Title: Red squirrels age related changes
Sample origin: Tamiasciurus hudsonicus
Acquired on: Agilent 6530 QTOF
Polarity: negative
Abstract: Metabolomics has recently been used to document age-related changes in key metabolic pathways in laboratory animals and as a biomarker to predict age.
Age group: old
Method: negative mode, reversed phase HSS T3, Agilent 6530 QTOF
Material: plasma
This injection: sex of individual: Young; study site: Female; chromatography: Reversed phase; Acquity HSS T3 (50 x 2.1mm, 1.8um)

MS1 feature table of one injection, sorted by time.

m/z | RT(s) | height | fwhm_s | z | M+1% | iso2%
580.316 | 1335 | 7.0e3 | 3 | 1 | 31 | 40
381.260 | 1335 | 5.5e3 | 6 | 1 | 28 | -
399.237 | 1335 | 5.3e3 | 2 | - | - | -
134.892 | 1335 | 3.6e3 | 6 | - | - | -
658.333 | 1335 | 3.2e3 | 4 | 1 | 33 | -
369.241 | 1335 | 2.9e3 | 2 | - | - | -
132.933 | 1335 | 2.6e3 | 6 | - | - | -
908.600 | 1335 | 2.6e3 | 3 | 1 | 66 | -
401.229 | 1335 | 2.1e3 | 3 | - | - | -
136.890 | 1335 | 1.6e3 | 5 | - | - | -
681.385 | 1335 | 1.5e3 | 3 | - | - | -
119.908 | 1335 | 1.5e3 | 7 | - | - | -
497.339 | 1335 | 1.3e3 | 11 | - | - | -
131.944 | 1336 | 5.1e3 | 6 | - | - | -
862.553 | 1336 | 4.3e3 | 10 | - | - | -
174.955 | 1336 | 3.7e3 | 6 | - | - | -
439.309 | 1336 | 3.2e3 | 8 | 1 | 30 | -
279.164 | 1336 | 2.7e3 | 7 | - | - | -
523.361 | 1336 | 2.2e3 | 4 | - | - | -
321.176 | 1336 | 1.8e3 | 7 | - | - | -
117.928 | 1336 | 1.7e3 | 8 | - | - | -
215.034 | 1336 | 1.4e3 | 5 | - | - | -
453.318 | 1336 | 2.7e3 | 2 | - | - | -
579.376 | 1336 | 1.8e3 | 4 | - | - | -
600.297 | 1336 | 1.7e3 | 9 | - | - | -
880.570 | 1336 | 1.5e3 | 3 | 1 | 61 | -
502.294 | 1337 | 8.0e3 | 4 | - | - | -
598.291 | 1337 | 5.5e3 | 2 | - | - | -
676.305 | 1337 | 5.0e3 | 3 | - | - | -
461.325 | 1337 | 3.4e3 | 4 | - | - | -
298.247 | 1337 | 3.4e3 | 4 | - | - | -
599.311 | 1337 | 2.5e3 | 5 | - | - | -
670.290 | 1337 | 2.5e3 | 7 | - | - | -
834.583 | 1337 | 2.2e3 | 2 | - | - | -
688.264 | 1337 | 1.8e3 | 5 | - | - | -
744.294 | 1337 | 1.7e3 | 3 | - | - | -
414.193 | 1337 | 1.5e3 | 4 | - | - | -
645.365 | 1337 | 1.2e3 | 2 | - | - | -
626.277 | 1337 | 8.1e3 | 6 | 1 | 43 | 14
487.294 | 1337 | 7.9e3 | 3 | 1 | 28 | -
